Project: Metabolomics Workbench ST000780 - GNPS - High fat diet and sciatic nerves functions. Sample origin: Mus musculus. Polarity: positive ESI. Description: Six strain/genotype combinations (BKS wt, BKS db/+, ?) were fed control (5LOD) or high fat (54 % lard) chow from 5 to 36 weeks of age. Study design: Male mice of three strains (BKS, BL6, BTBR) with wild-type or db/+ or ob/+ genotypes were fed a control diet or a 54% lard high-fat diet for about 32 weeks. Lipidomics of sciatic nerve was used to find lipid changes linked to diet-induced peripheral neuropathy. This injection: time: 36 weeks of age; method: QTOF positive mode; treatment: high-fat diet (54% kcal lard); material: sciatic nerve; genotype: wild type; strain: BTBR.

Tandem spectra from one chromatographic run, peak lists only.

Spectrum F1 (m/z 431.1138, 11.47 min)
237.0836; 100.0 / 195.0366; 69.3 / 116.9686; 17.3 / 431.1141; 7.3 / 134.9780; 3.4

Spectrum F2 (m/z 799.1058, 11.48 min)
411.0475; 100.0 / 217.0180; 58.4 / 605.0765; 31.6 / 799.1055; 15.4 / 587.0690; 4.4 / 393.0372; 3.3

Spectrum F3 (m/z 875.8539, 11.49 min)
576.5070; 100.0 / 602.5230; 95.5 / 578.5225; 74.0 / 575.5032; 59.4 / 601.5197; 45.7 / 577.5182; 41.6 / 576.5736; 38.7 / 604.5386; 31.0 / 575.5733; 24.9 / 858.7615; 24.5 / 690.6450; 21.9 / 603.5337; 15.6 / 265.2538; 3.3

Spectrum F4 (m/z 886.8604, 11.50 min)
886.8565; 100.0 / 589.5914; 74.0 / 587.5764; 58.3 / 869.8325; 12.8 / 601.5187; 3.6 / 589.5173; 3.5 / 587.5008; 2.9

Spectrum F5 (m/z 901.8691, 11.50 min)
602.5217; 100.0 / 601.5178; 53.9 / 604.5361; 53.4 / 603.5341; 28.7 / 884.7745; 20.3 / 600.5043; 3.1

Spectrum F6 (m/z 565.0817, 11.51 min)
371.0548; 100.0 / 195.0356; 28.0 / 329.0089; 13.1 / 565.0814; 6.9 / 310.9954; 4.7 / 268.9518; 3.9 / 116.9690; 3.5

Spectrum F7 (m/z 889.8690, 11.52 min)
889.8613; 100.0 / 590.5231; 25.0 / 59.0628; 21.7 / 589.5163; 13.9 / 602.5235; 11.5 / 604.5319; 10.5 / 592.5381; 8.8 / 603.5380; 6.1 / 601.5217; 5.7 / 590.5817; 5.5 / 591.5970; 5.3 / 589.5839; 4.5 / 592.5934; 3.7 / 591.5314; 3.3 / 872.7878; 3.2 / 872.8383; 3.0 / 576.4984; 2.5 / 704.6551; 2.2

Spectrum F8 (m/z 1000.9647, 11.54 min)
701.6380; 100.0 / 601.5171; 91.3 / 703.6588; 69.8 / 983.8942; 14.0 / 603.5336; 12.5 / 100.1131; 11.6 / 983.9219; 8.3 / 982.9702; 7.4 / 983.0013; 6.1 / 195.0358; 5.2 / 729.6572; 4.3 / 687.6290; 4.2 / 727.6605; 4.0 / 965.8950; 3.5 / 617.5546; 3.5 / 941.7831; 3.4 / 573.4761; 3.4 / 144.1029; 3.3

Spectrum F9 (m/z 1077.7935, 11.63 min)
1077.7991; 100.0 / 195.0359; 73.7 / 883.7629; 41.9 / 882.7567; 8.1 / 907.7776; 4.8 / 995.8851; 4.5 / 116.9678; 3.9

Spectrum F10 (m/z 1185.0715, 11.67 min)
1185.0721; 100.0 / 885.7901; 29.5 / 603.5325; 24.4 / 883.7721; 10.2 / 605.5505; 9.7 / 601.5163; 8.1 / 911.7944; 4.3 / 1168.0396; 4.0 / 887.8082; 2.5 / 577.5166; 2.0 / 631.5654; 1.3 / 575.5012; 1.2

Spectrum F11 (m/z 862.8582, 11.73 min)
862.8557; 100.0 / 563.5756; 91.5 / 589.5919; 55.8 / 561.5602; 17.2 / 591.6060; 10.6 / 563.4985; 4.3 / 589.5165; 3.7 / 577.5150; 3.3 / 533.5281; 3.1

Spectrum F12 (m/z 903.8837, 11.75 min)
604.5379; 100.0 / 603.5345; 58.6 / 602.5239; 11.0 / 606.5520; 9.7 / 886.7941; 7.2 / 605.5489; 5.6 / 601.5177; 5.4

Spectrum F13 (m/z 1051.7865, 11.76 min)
1051.7894; 100.0 / 195.0353; 94.1 / 857.7371; 12.5 / 908.7911; 7.2 / 881.7562; 4.9 / 116.9681; 3.9 / 855.7492; 3.5 / 906.7494; 3.1

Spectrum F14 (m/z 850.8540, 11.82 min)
577.5190; 100.0 / 551.5037; 42.5 / 577.5894; 8.9 / 576.5056; 7.4 / 579.5270; 3.8

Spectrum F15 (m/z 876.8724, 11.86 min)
577.5175; 100.0 / 603.5334; 71.8 / 575.5033; 9.2 / 579.5280; 8.4 / 576.5064; 7.9 / 859.7706; 5.6 / 602.5210; 5.3 / 577.5883; 4.6 / 578.5226; 4.5 / 605.5457; 4.3

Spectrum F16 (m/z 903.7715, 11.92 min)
604.5387; 100.0 / 603.5347; 55.0 / 602.5219; 10.7 / 606.5521; 8.2 / 886.7922; 7.5 / 601.5165; 5.4 / 605.5459; 5.3

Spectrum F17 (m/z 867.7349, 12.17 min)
867.7396; 100.0 / 782.5673; 10.2 / 580.5390; 6.2 / 808.5912; 4.8 / 684.6023; 3.7 / 579.5395; 2.8 / 723.4932; 2.1 / 599.5000; 1.3 / 807.5870; 1.0 / 809.5839; 0.8 / 750.5898; 0.7 / 809.6400; 0.7 / 683.5927; 0.7 / 682.5924; 0.6 / 593.5413; 0.6 / 146.9833; 0.6 / 611.5023; 0.6 / 808.6422; 0.6

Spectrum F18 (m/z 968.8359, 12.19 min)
968.8358; 100.0 / 883.7652; 25.1 / 908.7813; 8.1 / 910.7933; 5.3 / 88.0763; 4.1 / 774.5441; 3.8 / 774.6379; 3.2 / 774.5897; 2.7 / 908.5800; 2.4 / 883.6967; 1.6 / 908.6545; 1.5 / 908.5184; 1.2 / 908.6228; 1.2 / 881.7411; 1.2 / 924.8326; 1.1 / 671.6779; 1.1 / 184.0699; 1.0 / 59.0615; 0.8

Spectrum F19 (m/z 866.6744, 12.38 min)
579.5349; 100.0 / 807.5856; 82.0 / 683.5950; 47.9 / 681.5795; 14.6 / 661.6157; 11.6 / 593.5406; 11.4 / 806.5964; 10.3 / 207.9987; 8.0 / 578.5243; 7.3 / 592.5405; 7.1 / 822.5583; 6.9 / 565.5254; 5.6 / 146.9812; 5.2

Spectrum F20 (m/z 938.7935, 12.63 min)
938.8062; 100.0 / 853.7217; 25.5 / 856.7445; 22.0 / 880.7437; 15.0 / 878.7231; 4.3 / 59.0619; 2.5 / 880.6974; 2.3 / 851.5545; 2.1 / 878.5076; 1.3 / 921.4579; 1.1 / 878.6227; 1.1 / 744.5892; 1.0 / 878.5551; 0.9 / 855.7233; 0.9 / 861.4482; 0.8

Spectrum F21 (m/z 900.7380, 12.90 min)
601.5193; 100.0 / 603.5341; 50.6 / 883.7686; 14.1

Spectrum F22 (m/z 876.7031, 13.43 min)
577.5189; 100.0 / 603.5343; 62.2 / 691.6511; 6.9 / 575.5026; 6.4 / 579.5292; 5.9 / 576.5066; 5.4 / 602.5220; 3.8 / 859.7709; 3.7 / 578.5225; 3.4

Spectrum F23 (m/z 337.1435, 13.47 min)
279.0934; 100.0 / 337.1462; 40.7 / 59.0627; 38.2 / 238.0861; 24.1 / 195.0366; 24.0 / 201.0470; 21.7 / 237.0841; 15.5 / 196.0392; 13.4 / 116.9682; 11.9 / 277.0278; 7.7 / 216.9473; 7.1 / 217.0198; 5.9 / 143.1181; 5.5 / 126.0913; 4.8 / 277.9583; 4.2 / 117.9722; 3.6 / 276.9591; 3.5

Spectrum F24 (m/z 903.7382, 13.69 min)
604.5389; 100.0 / 603.5339; 55.1 / 602.5237; 8.4 / 606.5538; 6.9 / 886.7949; 6.1 / 605.5499; 4.5 / 601.5196; 4.5

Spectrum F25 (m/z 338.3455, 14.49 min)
195.0360; 100.0 / 280.0971; 53.3 / 338.3434; 50.2 / 116.9681; 38.4 / 59.0635; 23.1 / 237.0845; 22.0 / 100.1131; 21.6 / 144.1017; 14.7 / 279.0908; 12.5 / 321.2078; 11.8 / 158.0130; 10.6 / 277.9540; 9.5 / 202.0506; 9.0 / 233.9746; 9.0 / 217.0209; 8.0 / 126.0920; 7.9 / 151.9715; 7.8 / 217.8680; 7.4

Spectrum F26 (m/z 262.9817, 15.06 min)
262.9823; 100.0 / 104.9928; 63.8 / 143.0547; 23.0 / 101.0092; 20.9 / 101.9508; 17.3 / 143.0197; 15.5 / 162.0053; 14.5 / 195.0362; 13.4 / 203.0747; 11.8 / 82.9981; 11.7 / 203.1146; 11.5 / 180.9796; 10.4 / 142.9752; 10.0 / 143.0359; 9.2 / 203.0353; 7.4 / 98.9760; 7.1 / 116.9682; 4.6 / 142.0367; 4.4

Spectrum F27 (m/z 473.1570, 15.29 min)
237.0826; 100.0 / 195.0357; 82.7 / 473.1578; 16.5 / 116.9677; 15.4 / 279.0929; 12.7 / 134.9786; 3.3

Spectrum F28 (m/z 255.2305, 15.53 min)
195.0355; 100.0 / 116.9678; 98.5 / 196.0396; 34.5 / 197.0412; 32.6 / 117.9710; 18.7 / 134.9821; 17.7 / 59.0627; 15.5 / 195.0013; 12.2 / 255.2323; 11.1 / 237.2206; 10.5 / 98.9764; 10.1 / 88.0219; 8.9 / 135.9658; 7.3 / 172.9869; 7.2 / 104.9929; 5.6 / 219.2116; 5.4 / 159.0310; 5.1 / 97.9910; 4.4

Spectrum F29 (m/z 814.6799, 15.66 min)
814.6868; 100.0 / 184.0733; 22.2 / 603.0315; 5.4 / 621.0405; 4.8 / 629.5438; 3.4 / 427.0100; 3.2 / 185.0769; 3.2 / 796.6799; 2.1 / 797.0601; 1.8 / 745.5106; 1.6 / 756.5637; 1.1 / 207.9971; 0.9 / 763.5273; 0.7

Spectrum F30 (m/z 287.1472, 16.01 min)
287.1485; 100.0 / 116.9674; 86.3 / 106.9673; 57.0 / 270.2515; 56.5 / 113.0600; 51.7 / 227.0511; 47.9 / 252.2047; 47.4 / 227.1551; 35.2 / 182.9737; 35.1 / 59.0634; 34.9 / 166.9868; 34.4 / 227.0190; 34.2 / 193.0020; 31.5 / 270.2873; 29.8 / 228.9121; 27.5 / 199.1754; 25.6 / 270.2162; 25.6 / 269.0052; 25.5
